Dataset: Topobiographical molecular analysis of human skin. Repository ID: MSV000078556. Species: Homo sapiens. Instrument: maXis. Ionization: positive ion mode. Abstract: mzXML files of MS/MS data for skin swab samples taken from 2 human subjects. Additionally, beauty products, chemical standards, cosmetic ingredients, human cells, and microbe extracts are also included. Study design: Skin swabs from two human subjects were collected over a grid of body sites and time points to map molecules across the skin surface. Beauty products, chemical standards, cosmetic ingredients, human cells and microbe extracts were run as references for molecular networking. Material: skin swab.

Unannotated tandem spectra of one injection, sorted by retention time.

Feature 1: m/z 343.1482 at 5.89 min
**++++, 70-100%** 163.075
**+++, 30-70%** 105.033
**++, 10-30%** 164.078
**+, 0-10%** 106.039, 341.209

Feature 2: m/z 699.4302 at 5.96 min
**++++, 70-100%** 163.076
**+++, 30-70%** 343.150, 131.085, 105.033, 696.433, 425.216, 697.353, 697.399, 357.205
**++, 10-30%** 121.103, 491.193, 547.202, 685.434, 118.074, 253.044, 269.139, 211.082, 245.128, 369.237, 381.237, 640.235, 91.050

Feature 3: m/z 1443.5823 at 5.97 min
**++++, 70-100%** 1443.599
**++, 10-30%** 1383.584, 1384.579, 1323.574, 1441.655, 1440.662, 1323.587, 1263.543, 1385.666, 1264.550, 1143.489, 701.364
**+, 0-10%** 1324.581, 1439.659, 321.182, 129.069, 402.224, 462.281, 1325.563, 461.281, 1083.470, 1386.590

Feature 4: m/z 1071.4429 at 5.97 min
**++++, 70-100%** 1067.508, 143.082
**+++, 30-70%** 1066.514, 831.379, 237.162, 449.267, 891.391, 651.307, 772.349, 951.430, 233.126, 1068.509, 389.245, 450.280, 145.103, 199.145, 653.310, 117.069, 771.356, 167.085, 531.276, 712.332

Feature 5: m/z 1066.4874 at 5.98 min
**++++, 70-100%** 1066.501
**+++, 30-70%** 989.459, 891.397, 329.225
**++, 10-30%** 117.070, 771.356, 449.262, 990.460, 248.154, 119.086, 141.071, 143.085, 183.115, 311.200, 711.335, 221.127, 389.241, 275.174, 477.151, 952.419, 195.114, 247.145

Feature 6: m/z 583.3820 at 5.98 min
**++++, 70-100%** 277.214, 343.207
**+++, 30-70%** 581.321, 233.188, 337.109, 575.369, 407.202, 131.074, 133.088, 307.213, 567.380, 109.103, 133.107, 408.228, 158.096, 500.922, 111.074, 121.067, 518.833, 522.326, 577.357, 202.181

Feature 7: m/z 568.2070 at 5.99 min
**++++, 70-100%** 149.059
**+++, 30-70%** 341.101, 193.085
**++, 10-30%** 105.033, 150.062
**+, 0-10%** 342.104, 194.086, 385.127

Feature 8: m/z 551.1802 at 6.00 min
**++++, 70-100%** 149.059
**+++, 30-70%** 193.085
**++, 10-30%** 105.033, 150.062
**+, 0-10%** 341.103, 194.090, 385.126, 342.104, 106.036, 221.134

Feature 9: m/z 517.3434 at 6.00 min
**++++, 70-100%** 517.349
**+++, 30-70%** 508.838
**++, 10-30%** 509.342, 511.309, 452.774, 515.364
**+, 0-10%** 509.845, 515.296, 245.132, 345.738, 123.078, 125.096, 129.069, 295.066, 466.329, 121.101, 166.089, 259.114, 265.249, 336.208, 362.226, 502.355

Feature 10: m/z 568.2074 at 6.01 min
**++++, 70-100%** 149.059
**+++, 30-70%** 341.101, 193.085
**++, 10-30%** 105.033, 150.062
**+, 0-10%** 342.105, 194.089, 343.106, 551.192, 106.036, 385.126

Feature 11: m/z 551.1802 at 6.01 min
**++++, 70-100%** 149.059
**+++, 30-70%** 193.085
**++, 10-30%** 105.033, 150.062, 341.101
**+, 0-10%** 194.087, 163.072, 342.103, 385.126, 461.264, 549.347, 113.063, 252.065, 513.355, 195.096, 329.144, 255.190, 519.794, 161.098, 177.120, 210.124

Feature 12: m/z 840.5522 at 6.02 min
**++++, 70-100%** 233.188, 823.535, 121.100
**+++, 30-70%** 277.217, 133.086, 147.085, 343.181, 837.440, 838.353, 159.081, 183.069, 235.097, 372.975, 476.294, 490.264, 616.834, 121.067, 135.080, 430.397, 105.066, 234.202, 267.154

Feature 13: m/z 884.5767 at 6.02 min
**++++, 70-100%** 227.132, 109.098, 163.083, 881.529, 247.171, 139.073, 273.104, 309.183, 361.224, 107.048, 133.084, 151.111, 333.168, 424.777, 451.179, 155.059, 159.098, 274.167, 168.076, 193.122, 295.117, 333.135

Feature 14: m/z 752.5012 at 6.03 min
**++++, 70-100%** 736.473, 735.493
**+++, 30-70%** 484.737, 514.739, 365.135, 233.189, 131.071
**++, 10-30%** 95.089, 260.095, 273.150, 105.068, 171.118, 119.086, 273.098, 374.232, 442.262, 493.328, 544.773, 554.233, 113.059, 163.074, 171.079

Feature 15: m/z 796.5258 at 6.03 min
**++++, 70-100%** 779.505, 95.050
**+++, 30-70%** 277.212, 295.227, 121.100, 267.125, 344.221, 205.003, 165.089, 233.190, 437.247, 211.129, 362.129, 380.093, 384.228, 794.809, 222.098, 367.196, 387.235, 399.156, 470.090, 497.745

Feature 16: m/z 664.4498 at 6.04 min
**++++, 70-100%** 365.135
**++, 10-30%** 647.438, 366.138, 648.433
**+, 0-10%** 493.250, 106.036, 494.240, 133.085, 233.194, 222.860, 367.147, 661.374, 163.073, 160.055, 362.121, 475.415, 261.215, 501.386, 649.438, 179.105, 235.202, 273.246

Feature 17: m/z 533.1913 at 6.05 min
**++++, 70-100%** 362.128
**++, 10-30%** 503.138, 105.033, 163.075, 363.129
**+, 0-10%** 399.110, 381.099, 504.139, 521.146, 400.114, 364.126

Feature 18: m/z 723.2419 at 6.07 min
**++++, 70-100%** 381.109
**++, 10-30%** 382.112, 383.108
**+, 0-10%** 105.033, 163.076, 550.285, 365.139

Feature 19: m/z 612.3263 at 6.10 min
**++++, 70-100%** 177.090
**+++, 30-70%** 401.216, 273.168, 377.194, 105.033
**++, 10-30%** 473.272, 595.311, 577.299, 111.043, 402.219, 123.043, 317.129, 378.198, 578.297, 201.111, 178.093, 612.332
**+, 0-10%** 395.207, 596.314, 101.059, 274.172, 474.275

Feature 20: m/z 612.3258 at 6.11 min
**++++, 70-100%** 177.091
**+++, 30-70%** 401.214, 377.195, 473.270, 273.170, 577.302, 105.033
**++, 10-30%** 595.312, 201.111, 178.092, 402.219, 111.042, 274.169, 317.132, 378.198, 474.275, 578.300, 129.054, 163.073
**+, 0-10%** 106.033, 379.204, 596.303

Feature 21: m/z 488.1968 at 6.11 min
**++++, 70-100%** 317.132
**++, 10-30%** 318.136, 177.088, 338.043, 453.356, 457.174, 226.084, 275.081, 105.034
**+, 0-10%** 469.300, 471.369, 279.190, 146.123, 163.073, 201.127, 141.110, 276.083, 107.048, 165.158, 174.067, 239.000, 324.193

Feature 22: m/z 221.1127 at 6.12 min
**++++, 70-100%** 105.034, 163.074
**++, 10-30%** 164.079, 197.013, 106.035
**+, 0-10%** 160.988, 179.004, 215.020, 165.076, 178.069, 206.223, 116.999, 119.086, 182.989, 219.127, 163.977, 167.105, 195.047, 219.207, 175.112, 180.008, 219.017

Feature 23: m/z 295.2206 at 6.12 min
**++++, 70-100%** 277.215
**++, 10-30%** 151.111, 278.219, 231.210, 249.221, 133.101
**+, 0-10%** 109.099, 153.094, 147.116, 161.135, 121.099, 279.219, 232.212, 207.138, 91.054, 242.189, 259.205, 125.097, 123.114, 155.107, 111.084, 128.062

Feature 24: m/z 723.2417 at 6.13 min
**++++, 70-100%** 381.109
**++, 10-30%** 382.112, 383.107

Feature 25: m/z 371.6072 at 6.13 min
**++++, 70-100%** 163.074, 105.033
**++, 10-30%** 164.078, 106.036
**+, 0-10%** 310.093, 253.014, 198.966, 295.048, 268.998, 293.038, 309.093, 369.114, 354.336, 243.019, 116.962, 188.012, 204.011, 341.030, 158.967, 201.991, 234.005, 251.000

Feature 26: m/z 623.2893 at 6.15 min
**++++, 70-100%** 121.096, 621.333, 278.216, 620.434
**+++, 30-70%** 97.067, 277.972, 435.324, 93.064, 621.441, 158.101, 194.038, 224.102, 227.073, 362.137, 165.089, 197.093, 229.136, 239.154, 281.133, 334.192, 422.355, 453.211

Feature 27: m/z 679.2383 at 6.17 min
**++++, 70-100%** 365.134
**+++, 30-70%** 337.102
**++, 10-30%** 366.137
**+, 0-10%** 337.205, 338.106, 319.195, 367.144, 677.416, 335.180, 145.029, 368.141, 341.159

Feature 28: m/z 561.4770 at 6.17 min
**++++, 70-100%** 261.112, 559.327, 215.131, 255.228, 109.103, 445.261, 523.315, 155.106, 390.195, 124.121, 171.101, 353.272, 489.476
**+++, 30-70%** 149.142, 245.233, 526.191, 98.100, 147.126, 183.102, 201.088, 293.218, 294.216

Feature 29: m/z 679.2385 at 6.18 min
**++++, 70-100%** 365.135
**+++, 30-70%** 337.103
**++, 10-30%** 366.136
**+, 0-10%** 338.106, 367.140, 319.193, 677.398

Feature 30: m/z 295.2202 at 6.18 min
**++++, 70-100%** 277.215
**++, 10-30%** 278.218, 249.221, 151.110, 259.206, 107.085
**+, 0-10%** 231.209, 121.098, 161.133, 105.069, 163.149, 147.116, 241.196, 133.101, 148.119, 149.132, 293.209, 135.113, 165.122, 189.124, 119.084, 95.084

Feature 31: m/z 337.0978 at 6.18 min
**++++, 70-100%** 277.208
**+++, 30-70%** 264.173, 203.117, 263.241, 169.059, 328.690, 95.083, 125.129, 139.070, 185.060, 291.182, 301.242, 335.178, 212.031, 321.282, 105.032, 128.986, 221.151, 320.256, 251.232, 271.300, 319.190

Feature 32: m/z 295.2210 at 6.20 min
**++++, 70-100%** 277.215
**++, 10-30%** 151.111, 278.219, 259.203
**+, 0-10%** 161.131, 105.068, 231.210, 249.220, 279.227, 133.100, 107.083, 135.115, 152.113, 135.080, 123.116, 257.247, 95.049, 109.063, 147.117, 137.129, 185.133, 207.136

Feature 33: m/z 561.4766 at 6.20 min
**++++, 70-100%** 95.085, 121.101, 131.080, 159.121, 145.100
**+++, 30-70%** 543.480, 135.114, 163.111, 261.115, 544.495, 384.315, 183.118, 107.082, 155.112, 268.166, 559.330, 139.112, 176.113, 337.107, 540.294, 199.105, 409.273

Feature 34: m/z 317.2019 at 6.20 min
**++++, 70-100%** 149.060
**+++, 30-70%** 105.033
**++, 10-30%** 263.233, 245.226, 150.062, 179.146, 149.125, 264.236, 106.036, 121.102
**+, 0-10%** 125.129, 163.149, 119.081, 193.164, 151.076, 150.022, 107.082, 137.093, 195.117, 144.077, 177.094, 185.104

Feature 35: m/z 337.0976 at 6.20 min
**++++, 70-100%** 335.117
**+++, 30-70%** 335.223
**++, 10-30%** 151.062, 209.146, 295.227, 194.038, 232.089, 110.975, 149.128, 318.054, 140.978, 279.233, 173.014, 225.154, 272.047, 294.005, 313.169, 183.142, 222.083, 222.139, 320.198, 335.164

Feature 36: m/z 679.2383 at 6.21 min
**++++, 70-100%** 365.135
**++, 10-30%** 337.104, 366.138
**+, 0-10%** 338.108, 367.138, 337.206, 339.105, 227.166, 677.439, 319.198, 641.428, 677.348

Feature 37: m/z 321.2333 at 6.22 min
**++++, 70-100%** 263.236
**+++, 30-70%** 151.113, 319.223, 281.244
**++, 10-30%** 125.132, 119.085, 171.136, 180.144, 183.137, 245.227, 95.083, 303.230, 123.113, 167.180, 193.154, 304.235, 253.085, 265.172, 169.123, 282.251, 297.194, 319.296

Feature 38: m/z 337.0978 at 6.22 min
**++++, 70-100%** 335.125
**+++, 30-70%** 151.067
**++, 10-30%** 187.122, 229.152, 150.066, 328.688, 237.984, 257.252, 275.233, 334.377, 93.072, 101.058, 124.119, 235.173, 239.166, 303.208, 315.966, 95.083, 156.981, 290.247, 333.171, 335.182

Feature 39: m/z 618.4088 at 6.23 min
**++++, 70-100%** 438.358
**+++, 30-70%** 600.409, 439.360, 337.104
**++, 10-30%** 138.090, 456.369, 601.409
**+, 0-10%** 338.108, 126.090, 457.376, 365.138, 408.346, 339.104, 227.121, 420.349, 618.410, 156.101, 321.239, 459.345, 458.380, 510.305, 281.247

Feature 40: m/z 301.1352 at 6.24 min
**++++, 70-100%** 245.070, 263.238
**+++, 30-70%** 219.083, 221.239, 179.094, 182.976, 219.198, 107.075, 186.176, 147.115, 179.147, 268.120, 123.118, 165.125, 174.161, 185.131, 125.129, 141.122, 111.116, 121.103, 137.156, 169.049

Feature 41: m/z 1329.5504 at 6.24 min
**++++, 70-100%** 1329.566
**+++, 30-70%** 1269.548
**++, 10-30%** 1209.530, 1270.558, 1150.519, 1149.507, 1210.537, 647.359, 1211.570, 1271.545, 407.272, 1212.539, 1326.612, 169.098, 1089.489, 707.377, 969.453, 193.103, 1151.523, 229.121
**+, 0-10%** 1324.636, 467.236

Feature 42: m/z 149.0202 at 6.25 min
**++++, 70-100%** 149.023
**++, 10-30%** 105.033
**+, 0-10%** 121.029, 109.103, 127.985

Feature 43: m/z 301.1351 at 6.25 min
**++++, 70-100%** 245.080
**+++, 30-70%** 246.081, 109.103, 240.240
**++, 10-30%** 275.151, 238.168, 276.258, 293.179, 139.114, 183.132, 261.109, 125.128, 258.249, 105.032, 201.190, 205.034, 180.147, 247.174, 285.283, 155.111, 171.006, 190.161

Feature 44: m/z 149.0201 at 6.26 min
**++++, 70-100%** 149.022
**++, 10-30%** 105.033
**+, 0-10%** 122.030, 121.027, 105.066, 147.112, 107.087

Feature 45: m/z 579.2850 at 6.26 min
**++++, 70-100%** 301.140
**++, 10-30%** 302.143, 577.332
**+, 0-10%** 576.321, 337.203, 319.151, 355.213, 338.205, 365.136, 535.297, 303.154, 575.332, 319.197, 121.099, 338.125, 576.264, 213.054, 320.195, 467.674, 486.735, 572.490, 209.115

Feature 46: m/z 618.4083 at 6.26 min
**++++, 70-100%** 337.103, 438.354
**+++, 30-70%** 338.105
**++, 10-30%** 456.367, 439.361, 600.409, 321.235, 138.090, 319.219
**+, 0-10%** 601.416, 126.090, 301.140, 615.326, 156.103, 581.373, 243.171, 313.169, 343.221, 371.239, 513.368, 112.078, 339.104

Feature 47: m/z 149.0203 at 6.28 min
**++++, 70-100%** 149.023
**++, 10-30%** 121.028
**+, 0-10%** 122.031, 105.034

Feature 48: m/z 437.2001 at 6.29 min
**++++, 70-100%** 437.206
**++, 10-30%** 307.136, 297.062, 261.043, 279.054
**+, 0-10%** 279.108, 222.992, 253.075, 409.187, 217.052, 204.981, 315.077, 235.066, 195.011, 283.080, 241.000, 354.121, 371.011, 316.082, 236.066, 435.227, 428.078

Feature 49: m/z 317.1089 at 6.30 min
**++++, 70-100%** 149.059
**+++, 30-70%** 105.033
**++, 10-30%** 301.140, 195.015, 150.062, 232.046, 297.059
**+, 0-10%** 279.053, 296.328, 155.109, 219.224, 95.085, 223.050, 123.082, 243.022, 225.014, 271.094, 167.141, 196.015, 204.016, 251.089, 260.050

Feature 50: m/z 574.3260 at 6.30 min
**++++, 70-100%** 149.023
**+++, 30-70%** 279.158, 205.086
**++, 10-30%** 280.160, 301.141, 150.025
**+, 0-10%** 206.086, 437.201, 438.221, 437.705, 227.128, 541.334, 371.244, 397.225, 337.108, 307.138, 121.029, 151.027

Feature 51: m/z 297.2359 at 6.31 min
**++++, 70-100%** 279.232
**+++, 30-70%** 257.245
**++, 10-30%** 149.095, 155.141, 109.102, 277.215, 95.086, 251.231, 121.103, 280.237, 137.131, 149.025, 169.122, 173.131, 278.220, 131.085, 137.089, 147.117, 151.113, 261.232, 151.147, 275.253

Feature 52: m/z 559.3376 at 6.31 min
**++++, 70-100%** 371.240, 541.335
**+++, 30-70%** 397.219, 372.241, 415.232
**++, 10-30%** 227.127, 481.329, 416.235, 125.095, 542.339, 261.099, 500.343, 499.349, 201.154, 439.307, 107.086, 171.100, 482.347, 204.183, 539.409, 557.451
**+, 0-10%** 110.110

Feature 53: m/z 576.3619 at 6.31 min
**++++, 70-100%** 301.141
**+++, 30-70%** 371.243, 149.024, 542.340, 541.338
**++, 10-30%** 279.159, 227.124, 205.086, 302.144, 397.217, 559.358
**+, 0-10%** 297.246, 261.121, 338.110, 365.149, 396.262, 280.159, 319.153, 398.224, 416.231, 574.385, 207.124

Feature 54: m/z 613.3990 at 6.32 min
**++++, 70-100%** 337.102
**+++, 30-70%** 319.224
**++, 10-30%** 338.105, 595.398, 596.402, 317.206, 509.322, 579.345, 227.127, 577.382, 173.134
**+, 0-10%** 125.098, 149.055, 597.370, 131.092, 297.240, 419.337, 260.062, 149.098, 581.388, 218.207, 214.886

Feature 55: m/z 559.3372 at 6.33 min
**++++, 70-100%** 371.242, 541.333, 397.220
**+++, 30-70%** 227.129, 415.231, 261.108, 372.243
**++, 10-30%** 398.227, 416.232, 125.094, 559.331, 542.337, 228.131, 231.188, 319.224, 557.441, 149.058, 307.111, 380.310, 171.100, 314.275, 163.078

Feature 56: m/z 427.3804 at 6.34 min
**++++, 70-100%** 324.325
**++, 10-30%** 325.328
**+, 0-10%** 408.351, 425.294

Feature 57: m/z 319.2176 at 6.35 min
**++++, 70-100%** 177.083, 288.687, 149.133, 201.099, 223.172, 301.142, 304.116, 176.975, 189.161, 266.253, 303.181, 171.063, 311.125
**+++, 30-70%** 201.147, 231.039, 265.208, 299.233, 317.198

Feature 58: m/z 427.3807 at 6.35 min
**++++, 70-100%** 324.326
**++, 10-30%** 325.327, 427.386
**+, 0-10%** 411.361, 237.184, 409.278, 117.066, 194.135, 259.194, 300.256, 391.334, 425.316, 133.064, 157.103, 215.172, 243.146, 308.274, 98.057, 295.247, 338.286, 365.191, 408.243

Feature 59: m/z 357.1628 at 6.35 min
**++++, 70-100%** 163.075
**+++, 30-70%** 105.034
**++, 10-30%** 177.090, 119.048
**+, 0-10%** 164.078, 355.280, 162.136, 339.688, 121.103, 141.115, 313.250, 348.194, 272.165, 107.085, 165.078, 223.237, 169.049, 91.054, 95.083, 106.041, 183.035, 135.113

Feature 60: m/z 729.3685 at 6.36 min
**++++, 70-100%** 469.353
**++, 10-30%** 727.458, 470.356, 231.121, 726.446, 228.131, 471.361, 560.349, 569.322
**+, 0-10%** 714.482, 647.429, 727.382, 95.089, 237.147, 356.171, 305.102, 337.102, 457.731, 625.362, 97.102, 215.157, 142.080

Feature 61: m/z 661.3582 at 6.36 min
**++++, 70-100%** 365.136
**++, 10-30%** 379.149, 380.159, 245.133, 184.072, 366.140, 643.383, 627.382, 455.365, 658.515, 163.115, 317.177, 659.397, 350.187, 128.986, 239.141, 504.260, 643.445, 153.086, 406.250, 541.238
**+, 0-10%** 457.285

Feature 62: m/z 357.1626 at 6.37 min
**++++, 70-100%** 163.075
**+++, 30-70%** 177.090, 105.033
**++, 10-30%** 119.048
**+, 0-10%** 178.098, 338.342, 319.220, 91.051, 164.073, 337.259, 355.283, 106.036, 189.088, 251.128, 334.177, 339.171, 123.115, 206.155, 247.239, 355.364, 123.043, 153.126

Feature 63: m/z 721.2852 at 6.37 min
**++++, 70-100%** 379.150, 365.134
**+++, 30-70%** 366.138
**++, 10-30%** 380.155, 377.190
**+, 0-10%** 177.090, 119.049, 367.145, 201.108, 237.162, 703.470, 577.294, 705.472, 118.072, 705.410, 381.115, 643.368, 107.087, 113.097, 163.078, 175.144, 247.205
